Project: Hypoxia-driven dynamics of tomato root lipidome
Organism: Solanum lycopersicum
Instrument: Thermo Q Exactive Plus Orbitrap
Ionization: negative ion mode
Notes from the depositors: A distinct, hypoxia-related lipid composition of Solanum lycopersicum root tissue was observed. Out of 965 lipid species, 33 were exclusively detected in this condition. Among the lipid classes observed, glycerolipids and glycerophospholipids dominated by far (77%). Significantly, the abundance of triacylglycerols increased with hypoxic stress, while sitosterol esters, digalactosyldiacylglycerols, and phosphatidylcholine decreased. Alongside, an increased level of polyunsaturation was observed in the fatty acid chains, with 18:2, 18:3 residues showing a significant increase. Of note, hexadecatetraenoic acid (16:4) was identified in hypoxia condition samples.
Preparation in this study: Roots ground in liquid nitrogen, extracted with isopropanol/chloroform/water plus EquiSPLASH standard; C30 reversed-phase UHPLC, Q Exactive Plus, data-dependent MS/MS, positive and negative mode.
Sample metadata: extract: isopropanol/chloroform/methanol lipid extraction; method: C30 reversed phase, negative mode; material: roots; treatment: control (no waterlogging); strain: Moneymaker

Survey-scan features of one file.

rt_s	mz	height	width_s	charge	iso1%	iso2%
588	158.8922	5.3e4	40	-	-	-
590	116.9237	1.2e5	77	-	-	-
590	158.9835	7.0e4	35	-	-	-
591	619.4219	3.5e5	16	1	39	14
591	134.9206	2.7e5	27	-	-	-
591	683.4745	2.3e5	16	1	44	-
591	121.0282	2.3e5	344	-	-	-
591	158.9677	1.6e5	19	-	-	-
591	115.9159	1.3e5	34	-	-	-
591	112.9976	6.0e4	27	-	-	-
593	130.9278	5.2e5	24	-	-	-
593	797.5173	5.7e4	16	-	-	-
594	131.9144	3.2e5	245	-	-	-
594	158.9814	1.5e5	56	-	-	-
594	115.8781	1.4e5	27	-	-	-
594	115.9405	9.7e4	56	-	-	-
594	116.8855	8.6e4	108	-	-	-
594	144.8646	8.0e4	29	-	-	-
594	329.9017	5.7e4	27	-	-	-
594	161.9176	5.5e4	133	-	-	-
596	118.9351	2.1e5	253	-	-	-
596	334.8549	1.5e5	135	-	-	-
598	130.9278	4.4e5	21	-	-	-
598	159.9817	5.6e4	19	-	-	-
598	132.9269	5.5e4	13	-	-	-
599	804.1981	1.2e5	6	1	70	-
599	803.1979	1.0e5	10	-	-	-
599	401.8809	5.6e4	8	-	-	-
599	445.8207	5.3e4	8	-	-	-
601	112.9875	1.2e5	113	-	-	-
601	116.9229	8.1e4	53	-	-	-
601	193.9311	7.5e4	38	-	-	-
601	639.4447	5.4e4	19	-	-	-
604	112.9803	1.8e5	18	-	-	-
604	633.4377	1.5e5	11	1	43	-
604	158.9681	1.2e5	24	-	-	-
606	551.1991	5.1e4	21	-	-	-
607	112.9804	1.7e5	35	-	-	-
607	597.1892	1.1e5	19	1	39	-
607	708.4620	6.8e4	19	1	49	-
607	109.0648	6.2e4	16	-	-	-
609	638.4405	1.6e5	14	-	-	-
609	112.9444	1.3e5	37	-	-	-
610	112.9804	1.7e5	58	-	-	-
610	109.1778	7.8e4	10	-	-	-
610	353.2125	7.3e4	180	-	-	-
612	383.2594	1.8e5	24	-	-	-
612	437.2059	9.2e4	18	-	-	-
612	730.5119	5.5e4	13	-	-	-
614	839.4990	3.2e5	10	1	56	18
614	829.4874	8.7e4	11	-	-	-
614	512.4327	7.7e4	13	-	-	-
614	483.1959	5.7e4	14	-	-	-
615	697.4902	3.0e5	16	1	49	-
615	199.1698	5.4e4	13	-	-	-
617	817.4878	2.9e5	10	1	57	17
617	227.2007	1.1e5	13	-	-	-
617	670.4210	8.1e4	14	-	-	-
617	658.3632	6.8e4	14	1	45	-
618	691.4349	2.7e5	29	-	-	-
618	608.3937	2.1e5	14	1	40	-
618	384.2629	7.5e4	18	-	-	-
620	109.0664	1.9e5	14	-	-	-
620	158.9680	1.4e5	26	-	-	-
620	109.1779	1.1e5	5	-	-	-
620	158.9103	7.8e4	39	-	-	-
622	130.9278	3.6e5	16	-	-	-
623	692.4383	1.3e5	32	-	-	-
623	186.8872	5.9e4	16	-	-	-
625	147.9201	3.0e5	162	-	-	-
625	224.8799	1.2e5	13	-	-	-
625	190.8876	1.2e5	107	-	-	-
625	187.8881	9.3e4	14	-	-	-
625	184.8890	8.2e4	16	-	-	-
625	246.8237	6.7e4	24	-	-	-
625	838.4333	6.7e4	6	-	-	-
626	336.8558	2.7e5	48	1	15	43
626	334.8549	2.0e5	11	-	-	-
626	333.8560	1.8e5	45	-	-	-
626	216.8792	1.8e5	24	-	-	-
626	221.8784	1.3e5	14	-	-	-
626	332.8553	1.1e5	48	-	-	-
626	335.8562	1.1e5	51	-	-	-
626	218.8775	1.1e5	19	-	-	-
626	780.4826	9.6e4	11	1	45	-
626	192.8897	6.4e4	16	-	-	-
628	621.4376	4.1e5	14	1	39	-
628	136.8905	3.0e5	50	-	-	-
628	222.8779	2.8e5	35	-	-	-
628	219.8782	2.3e5	27	-	-	-
628	220.8771	2.2e5	18	-	-	-
628	806.4981	2.0e5	18	1	53	-
628	330.8571	1.4e5	50	-	-	-
628	189.8883	5.2e4	16	-	-	-
630	157.9000	1.5e5	53	-	-	-
631	112.9978	8.0e4	40	-	-	-
631	407.1689	7.5e4	43	-	-	-
633	115.8794	1.2e5	22	-	-	-
633	574.4514	8.9e4	11	-	-	-
634	160.8916	8.9e4	26	-	-	-
634	158.9836	6.2e4	14	-	-	-
636	810.5297	1.7e5	14	1	45	16
636	206.8827	7.0e4	14	-	-	-
636	159.9818	6.8e4	56	-	-	-
636	883.4078	6.0e4	11	1	65	-
636	591.4303	5.8e4	8	-	-	-
638	643.1789	2.9e5	24	1	36	-
638	789.5163	1.8e5	8	1	36	-
638	597.1889	1.5e5	16	1	39	-
638	629.1268	1.1e5	26	-	-	-
638	583.1367	8.8e4	13	1	31	-
638	437.2058	8.7e4	11	-	-	-
638	630.1284	7.0e4	13	-	-	-
638	158.8922	5.4e4	45	-	-	-
638	132.9152	5.4e4	58	-	-	-
639	342.8551	2.2e5	40	-	-	-
639	158.9678	1.2e5	27	-	-	-
639	114.9886	1.2e5	96	-	-	-
639	158.9815	1.2e5	24	-	-	-
639	843.5029	8.2e4	10	-	-	-
639	127.0388	7.0e4	10	-	-	-
641	101.9400	1.5e5	34	-	-	-
642	772.5139	3.3e5	10	1	45	13
642	784.5137	1.0e5	16	1	45	-
642	301.9041	7.6e4	30	-	-	-
644	100.9246	5.5e5	22	-	-	-
644	417.8760	3.7e5	43	-	-	-
644	226.9782	3.6e5	48	-	-	-
644	260.8990	1.9e5	48	-	-	-
644	162.8924	1.5e5	218	-	-	-
644	729.4718	1.3e5	10	1	52	-
644	805.4869	1.3e5	10	-	-	-
644	112.9455	1.3e5	27	-	-	-
644	134.9265	1.0e5	56	-	-	-
644	197.8559	9.6e4	47	-	-	-
644	116.8864	8.4e4	37	-	-	-
644	115.9405	8.3e4	45	-	-	-
644	119.9307	7.0e4	48	-	-	-
644	277.8749	5.4e4	27	-	-	-
644	711.5059	5.4e4	16	-	-	-
646	767.4873	5.5e5	8	1	48	12
646	201.8584	4.5e5	48	-	-	-
646	256.9064	3.6e5	48	-	-	-
646	274.8960	2.1e5	50	-	-	-
646	210.9159	1.7e5	47	-	-	-
649	112.9808	1.6e5	8	-	-	-
649	418.8763	1.5e5	40	-	-	-
649	116.9238	1.3e5	18	-	-	-
649	242.9057	1.2e5	50	-	-	-
649	112.9896	7.2e4	48	-	-	-
649	401.8809	7.2e4	31	-	-	-
649	215.8456	5.9e4	45	-	-	-
649	320.8608	5.6e4	47	-	-	-
650	115.9151	1.7e5	43	-	-	-
650	160.9345	1.5e5	43	-	-	-
650	335.9124	7.4e4	30	-	-	-
650	332.8267	5.3e4	39	-	-	-
652	618.4774	1.8e5	19	1	34	-
652	299.7765	6.1e4	34	-	-	-
654	213.9102	2.9e5	50	-	-	-
654	778.5034	2.9e5	18	1	41	-
654	824.5453	1.4e5	13	1	46	-
654	257.9084	1.4e5	47	-	-	-
654	214.9088	9.0e4	47	-	-	-
654	260.9051	5.9e4	30	-	-	-
654	201.8488	5.3e4	32	-	-	-
655	130.9278	4.0e5	39	-	-	-
655	134.9206	2.5e5	32	-	-	-
655	244.8486	1.2e5	37	-	-	-
655	115.9611	1.2e5	16	-	-	-
655	144.9165	1.1e5	45	-	-	-
655	156.8939	1.0e5	61	-	-	-
655	144.9175	9.2e4	32	-	-	-
655	159.0415	7.8e4	21	-	-	-
655	144.9803	7.1e4	21	-	-	-
655	116.9694	6.9e4	21	-	-	-
655	164.8946	6.5e4	40	-	-	-
655	419.8757	5.3e4	34	-	-	-
657	128.9273	1.7e5	43	-	-	-
657	415.8815	6.6e4	40	-	-	-
657	112.9977	6.5e4	24	-	-	-
660	722.4770	2.0e5	18	1	60	12
660	752.5237	1.5e5	10	1	49	-
660	293.8700	7.2e4	45	-	-	-
660	158.9800	7.1e4	21	-	-	-
660	161.8930	6.1e4	58	-	-	-
662	200.8509	2.1e5	48	-	-	-
662	119.9230	1.5e5	40	-	-	-
662	144.8660	8.3e4	43	-	-	-
662	730.4747	8.3e4	8	1	27	-
662	158.9838	5.8e4	13	-	-	-
663	115.9153	2.0e5	16	-	-	-
663	198.8638	1.9e5	48	-	-	-
663	115.8782	1.5e5	13	-	-	-
663	116.8853	7.9e4	26	-	-	-
663	793.5118	7.0e4	14	-	-	-
663	957.5791	6.9e4	16	1	62	-
663	204.8820	5.3e4	107	-	-	-
665	158.9679	1.4e5	21	-	-	-
665	202.8568	1.1e5	31	-	-	-
